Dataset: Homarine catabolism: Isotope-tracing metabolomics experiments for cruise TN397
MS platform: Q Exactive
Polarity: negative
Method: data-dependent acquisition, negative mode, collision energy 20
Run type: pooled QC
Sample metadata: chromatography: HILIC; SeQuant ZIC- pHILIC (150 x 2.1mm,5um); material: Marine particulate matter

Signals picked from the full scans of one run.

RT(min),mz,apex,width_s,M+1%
0.09,205.073,1.1e5,3,-
0.10,131.036,6.4e5,3,-
0.10,121.051,5.3e5,4,-
0.10,118.040,4.8e5,4,-
0.10,150.066,4.6e5,3,-
0.10,157.051,3.5e5,3,-
0.10,159.067,3.4e5,3,-
0.10,89.013,2.9e5,3,-
0.10,189.078,2.7e5,3,-
0.10,173.046,2.2e5,3,-
0.10,104.024,2.1e5,3,-
0.10,79.029,1.8e5,3,-
0.10,177.078,1.6e5,3,-
0.10,202.073,1.5e5,4,-
0.10,172.062,1.5e5,3,-
0.10,174.067,1.3e5,3,-
0.10,190.073,1.2e5,3,-
0.10,160.062,1.1e5,6,-
0.10,159.030,1.1e5,3,-
0.11,152.917,6.2e5,3,-
0.11,138.937,1.8e5,2,-
0.11,97.009,5.5e5,5,-
0.11,259.840,1.1e5,3,-
0.12,216.897,2.7e5,5,-
0.12,103.003,1.5e5,4,-
0.12,88.987,1.5e5,4,-
0.12,196.923,5.5e5,5,-
0.12,115.003,3.4e5,5,-
0.12,117.018,3.4e5,10,-
0.12,100.984,3.1e5,19,-
0.13,98.966,3.0e5,10,-
0.14,122.035,2.6e5,1,-
0.14,314.877,2.0e5,12,-
0.14,128.034,1.7e5,6,-
0.14,218.905,1.4e5,11,-
0.14,129.091,1.2e5,9,-
0.14,124.954,2.8e5,7,-
0.14,314.865,1.5e5,4,-
0.14,176.932,1.3e5,7,-
0.16,79.956,4.3e5,59,-
0.16,124.087,2.6e5,6,-
0.16,102.055,2.1e5,11,-
0.16,238.891,1.4e5,11,-
0.17,61.001,3.8e5,5,-
0.17,158.934,2.4e5,20,-
0.17,96.712,1.9e5,2,-
0.17,120.937,1.4e5,13,-
0.17,115.075,2.7e5,14,-
0.17,97.963,2.1e5,59,-
0.18,61.036,1.4e5,3,-
0.18,61.996,4.7e5,133,-
0.19,80.011,1.5e5,34,-
0.19,61.115,2.9e5,2,-
0.19,96.713,2.0e5,2,-
0.19,97.206,1.9e5,2,-
0.20,336.859,1.7e5,10,-
0.20,131.035,3.4e5,15,-
0.20,122.035,2.8e5,5,-
0.22,96.976,3.1e5,14,-
0.27,96.909,4.2e5,1,-
0.27,162.078,1.3e5,10,-
0.27,61.001,4.8e5,13,-
0.27,97.009,3.1e5,3,-
0.28,96.910,2.1e5,1,-
0.28,61.002,1.8e5,1,-
0.29,61.115,2.6e5,3,-
0.29,96.712,1.8e5,4,-
0.29,96.977,1.5e5,3,-
0.31,81.045,6.5e5,4,7
0.31,97.010,3.6e5,4,-
0.31,104.024,1.2e5,2,-
0.32,120.056,6.2e5,15,-
0.32,107.043,6.0e5,4,-
0.32,122.035,3.2e5,6,-
0.32,147.067,3.2e5,2,9
0.32,135.067,1.5e5,4,-
0.32,84.019,1.2e5,5,-
0.32,107.037,1.1e5,3,-
0.32,173.083,1.6e5,3,-
0.32,146.072,1.5e5,4,-
0.32,161.083,1.3e5,5,-
0.33,61.001,2.8e5,2,-
0.34,96.941,2.1e5,8,-
0.35,96.909,6.0e5,1,-
0.35,97.008,3.8e5,1,-
0.35,96.712,1.3e5,4,-
0.35,96.976,2.5e5,12,-
0.38,61.001,3.0e5,1,-
0.42,76.987,3.6e5,1,-
0.43,61.115,2.6e5,2,-
0.43,102.055,2.0e5,24,-
0.43,96.712,1.7e5,1,-
0.44,256.236,1.3e5,18,-
0.44,61.017,5.8e5,1,-
0.44,97.010,3.0e5,2,-
0.48,283.265,4.7e5,129,-
0.48,97.009,3.8e5,2,-
0.49,61.003,1.3e5,1,-
0.49,96.910,2.2e5,2,-
0.50,61.115,2.9e5,5,-
0.50,96.712,1.7e5,1,-
0.50,90.009,3.3e5,3,-
0.50,161.083,1.5e5,3,-
0.50,84.019,1.3e5,1,-
0.50,104.024,1.2e5,2,-
0.50,135.055,1.1e5,2,-
0.53,198.078,1.3e5,3,-
0.54,96.908,5.7e5,2,-
0.54,97.009,4.4e5,2,-
0.54,74.993,2.6e5,18,-
0.54,249.970,1.7e5,79,-
0.54,96.712,1.7e5,6,-
0.54,96.910,1.2e5,1,-
0.58,61.017,5.5e5,1,-
0.58,114.935,1.2e5,4,-
0.59,133.040,1.2e5,9,-
0.59,81.045,6.2e5,15,-
0.59,123.067,1.1e5,2,-
0.60,76.987,3.1e5,1,-
0.61,149.046,1.8e5,3,-
0.61,61.001,2.8e5,2,-
0.61,96.941,2.0e5,8,-
0.63,96.908,5.7e5,1,-
0.63,97.009,5.2e5,1,-
0.64,66.008,4.8e5,2,-
0.64,122.035,4.3e5,2,-
0.64,160.062,1.1e5,2,-
0.66,119.060,1.6e5,4,-
0.67,96.712,1.4e5,1,-
0.67,61.115,2.7e5,2,-
0.67,97.207,1.6e5,4,-
0.68,96.909,4.3e5,1,-
0.68,97.010,4.2e5,2,-
0.69,308.048,1.7e5,62,-
0.70,61.017,5.7e5,2,10
0.70,134.071,2.0e5,1,-
0.72,89.013,1.9e5,2,-
0.72,96.977,1.4e5,2,-
0.72,61.001,2.2e5,2,-
0.72,96.941,2.1e5,6,-
0.72,186.078,2.1e5,2,-
0.72,90.970,2.0e5,25,-
0.74,76.987,3.3e5,1,-
0.74,138.066,2.1e5,4,-
0.74,97.958,6.9e5,1,-
0.75,255.233,6.1e5,387,-
0.76,96.712,1.5e5,2,-
0.80,96.909,5.1e5,3,-
0.80,97.008,3.3e5,4,-
0.80,61.115,3.5e5,3,-
0.80,97.207,2.2e5,3,-
0.80,96.712,2.0e5,3,-
0.81,96.942,1.7e5,4,-
0.81,61.017,5.4e5,2,-
0.82,97.010,2.4e5,3,-
0.82,61.002,2.0e5,1,-
0.82,96.977,1.4e5,2,-
0.83,205.159,1.3e5,129,-
0.85,89.013,2.0e5,19,-
0.85,96.976,2.6e5,12,-
0.86,81.045,6.4e5,4,-
0.86,122.035,2.9e5,4,-
0.86,171.067,2.9e5,6,-
0.86,76.987,2.4e5,2,-
0.86,144.056,1.7e5,3,-
0.86,146.071,1.5e5,6,-
0.86,161.082,1.3e5,3,-
0.86,198.078,1.1e5,10,-
0.86,84.019,1.2e5,3,-
0.89,96.712,1.6e5,3,-
0.90,104.024,1.3e5,2,-
0.91,122.035,2.8e5,5,-
0.91,76.987,2.6e5,2,-
0.94,61.017,5.3e5,4,-
0.94,97.008,2.5e5,3,-
0.94,61.017,4.1e5,2,-
0.94,137.940,3.7e5,153,-
0.94,96.909,1.6e5,1,-
0.94,102.055,1.7e5,19,-
0.95,96.712,1.6e5,2,-
0.95,61.001,3.3e5,3,-
0.99,96.712,1.3e5,2,-
1.00,61.017,2.5e5,2,-
1.02,100.984,2.0e5,58,-
1.05,61.001,3.5e5,3,-
1.05,61.036,1.3e5,6,-
1.06,61.001,4.1e5,15,-
1.08,96.942,1.1e5,1,-
1.09,249.977,4.6e5,80,-
1.10,163.062,4.5e5,3,-
1.10,108.019,2.6e5,2,-
1.10,172.062,1.8e5,3,-
1.10,98.035,1.5e5,2,-
1.10,189.078,1.4e5,4,-
1.10,137.035,1.4e5,3,-
1.10,160.062,1.4e5,3,-
1.10,133.040,1.3e5,3,-
1.10,161.046,1.2e5,1,-
1.10,200.094,1.2e5,3,-
1.10,165.077,1.2e5,2,-
1.12,66.008,5.3e5,2,-
1.12,112.051,1.8e5,2,-
1.12,149.046,1.8e5,8,-
1.12,177.078,1.7e5,5,-
1.12,84.019,1.6e5,2,-
1.12,125.035,1.6e5,3,-
1.12,162.078,1.4e5,3,-
1.12,123.067,1.4e5,5,-
1.13,61.017,6.1e5,2,-
1.13,96.909,4.1e5,4,-
1.13,97.009,3.1e5,3,-
1.15,61.017,5.1e5,4,-
1.15,96.909,2.0e5,2,-
1.15,61.115,2.9e5,3,-
1.15,97.207,1.7e5,3,-
1.15,96.712,1.7e5,3,-
1.15,96.976,2.3e5,5,-
1.16,161.046,1.2e5,3,-
1.19,96.712,1.1e5,3,-
1.20,96.910,1.3e5,2,-
1.21,96.712,1.1e5,5,-
1.23,61.017,5.6e5,2,-
1.23,96.909,3.8e5,1,-
1.23,97.008,2.4e5,2,-
1.23,76.987,2.4e5,3,-
1.23,96.942,1.2e5,4,-
1.24,61.017,3.7e5,3,-
1.24,351.045,2.4e5,6,14
1.24,97.010,1.6e5,3,-
1.25,273.186,1.3e5,9,-
1.26,96.941,1.5e5,6,-
1.26,247.170,5.7e5,7,-
1.26,301.048,2.5e5,5,13
1.26,315.064,1.6e5,6,-
1.26,227.202,1.5e5,11,19
1.28,287.033,1.3e5,4,-
1.29,239.129,1.4e5,6,-
1.29,90.970,1.4e5,6,-
1.29,248.174,1.2e5,7,-
1.30,309.171,1.5e5,7,-
1.31,95.024,3.0e5,2,-
1.31,225.186,2.0e5,8,-
1.31,317.213,1.5e5,10,-
1.31,96.941,1.4e5,6,-
1.31,293.176,4.7e5,8,21
1.31,289.181,2.4e5,7,-
1.31,237.036,2.2e5,5,-
1.31,269.213,1.2e5,7,-
1.32,81.045,5.0e5,1,-
1.32,291.197,1.9e5,8,20
1.32,97.009,1.5e5,2,-
1.32,223.170,1.2e5,7,-
1.33,96.909,2.0e5,2,-
1.34,185.154,4.0e5,6,14
1.34,200.173,3.0e5,8,-
1.34,333.208,2.8e5,10,-
1.35,263.166,1.6e5,6,-
1.37,162.982,6.5e5,4,-
1.37,118.992,2.5e5,4,-
1.37,187.133,1.3e5,7,-
1.37,61.115,3.3e5,2,-
1.37,97.206,1.3e5,2,-
1.37,96.712,1.2e5,2,-
1.38,61.017,7.0e5,2,-
1.38,97.009,2.1e5,1,-
1.38,179.071,1.6e5,5,-
1.38,349.202,1.2e5,14,-
1.39,377.234,1.1e5,7,-
1.39,159.130,1.5e5,4,-
1.40,61.001,4.6e5,11,-
1.40,173.118,2.5e5,7,-
1.40,169.123,1.7e5,6,-
1.41,165.091,1.3e5,3,-
1.42,81.045,6.5e5,18,-
1.42,173.005,1.3e5,6,-
1.43,97.958,5.3e5,17,-
1.43,199.134,1.3e5,5,-
1.43,313.145,1.1e5,8,-
1.43,155.107,1.8e5,5,-
1.43,221.082,1.1e5,4,-
1.44,61.001,1.5e5,3,-
1.45,351.218,1.6e5,9,-
1.45,177.091,3.3e5,5,-
1.45,61.115,2.7e5,2,-
1.46,97.009,2.7e5,2,-
1.46,144.056,1.5e5,6,-
1.46,319.140,4.2e5,7,19
1.46,225.007,1.9e5,5,-
1.46,135.055,1.1e5,5,-
1.47,96.976,2.1e5,11,-
1.47,61.036,1.2e5,1,-
1.48,76.987,2.4e5,3,-
1.49,159.102,1.5e5,5,-
1.49,141.091,2.5e5,6,-
1.49,173.023,1.8e5,4,-
1.49,179.034,1.5e5,6,-
1.51,163.076,1.8e5,5,-
1.51,215.074,1.7e5,12,-
1.52,61.115,2.7e5,2,-
1.52,97.206,1.1e5,2,-
1.52,61.001,2.9e5,3,-
1.53,243.172,1.7e5,7,-
1.54,95.979,1.4e5,37,-
1.54,96.909,3.7e5,5,-
1.55,214.968,1.6e5,4,-
1.55,185.082,1.2e5,6,-
1.56,159.007,2.2e5,5,-
1.56,165.019,1.3e5,5,-
1.57,130.094,3.2e5,4,-
1.57,201.149,1.1e5,6,-
1.57,242.176,3.0e5,6,-
1.58,97.009,3.7e5,3,-
1.58,212.235,1.3e5,5,-
1.58,96.910,1.1e5,2,-
1.59,197.081,3.2e5,6,-
1.59,171.102,3.9e5,13,-
1.59,97.010,2.3e5,2,-
1.61,198.059,1.7e5,9,-
1.62,145.086,1.8e5,6,-
1.63,214.082,1.2e5,3,-
1.64,165.040,2.0e5,7,-
1.64,112.985,1.8e5,4,-
1.64,229.156,1.5e5,8,-
1.65,227.092,3.2e5,7,-
1.65,76.987,3.0e5,1,-
1.66,96.976,2.0e5,16,-
1.67,300.182,1.8e5,8,-
1.71,255.087,2.4e5,5,-
1.72,66.008,4.3e5,1,-
1.72,108.019,2.0e5,3,-
1.74,129.055,2.1e5,8,-
1.74,224.985,1.7e5,5,-
1.76,172.062,1.8e5,3,-
1.76,61.017,5.7e5,2,-
1.76,122.035,4.4e5,2,-
1.76,96.056,3.1e5,6,-
1.76,112.051,1.9e5,1,-
1.76,84.019,1.8e5,1,-
1.76,148.062,1.5e5,2,-
1.77,96.909,3.1e5,2,-
1.77,97.008,1.9e5,2,-
1.78,61.017,5.1e5,1,-
1.78,137.023,2.7e5,5,-
1.78,61.001,2.6e5,2,-
1.78,183.102,1.4e5,6,-
1.78,96.942,1.1e5,7,-
1.79,143.107,2.1e5,23,-
1.80,111.055,7.0e5,1,-
1.80,97.040,6.9e5,1,-
1.80,133.051,6.7e5,4,-
1.80,134.035,6.5e5,1,-
1.80,163.062,6.2e5,1,-
1.80,123.055,5.9e5,6,-
1.80,148.051,5.9e5,1,-
1.80,108.056,5.3e5,1,-
1.80,107.024,5.3e5,1,-
1.80,147.067,5.0e5,2,-
1.80,98.024,4.7e5,1,-
1.80,112.051,4.3e5,1,-
1.80,108.019,4.3e5,1,-
1.80,138.066,4.2e5,1,-
1.80,150.066,4.2e5,1,-
1.80,69.008,4.1e5,1,-
1.80,67.029,3.9e5,1,-
1.80,90.009,3.8e5,3,-
1.80,65.997,3.7e5,1,-
1.80,149.046,3.7e5,1,-
1.80,135.067,3.5e5,1,-
1.80,121.040,3.5e5,1,-
1.80,84.019,3.4e5,1,-
1.80,93.008,3.4e5,6,-
1.80,111.019,3.3e5,1,-
1.80,125.035,3.2e5,1,-
1.80,113.035,3.0e5,1,-
1.80,134.071,3.0e5,1,-
1.80,177.078,2.8e5,1,-
1.80,98.035,2.7e5,1,-
1.80,175.062,2.7e5,1,-
1.80,162.066,2.7e5,4,-
1.80,94.029,2.4e5,1,-
1.80,148.062,2.3e5,1,-
1.80,116.024,2.3e5,3,-
1.80,186.078,2.2e5,4,-
1.80,161.046,2.1e5,1,-
1.80,94.040,2.1e5,1,-
1.80,140.046,2.0e5,2,-
1.80,85.040,2.0e5,1,-
1.80,162.078,1.9e5,1,-
1.80,135.055,1.9e5,1,-
1.80,144.056,1.9e5,6,-
1.80,96.008,1.9e5,1,-
1.80,189.078,1.9e5,1,-
1.80,94.004,1.8e5,1,-
1.80,152.046,1.8e5,1,-
1.80,160.062,1.7e5,1,-
1.80,104.024,1.7e5,1,-
1.80,123.067,1.7e5,1,-
1.80,127.050,1.6e5,1,-
1.80,137.046,1.6e5,1,-
1.80,151.062,1.6e5,1,-
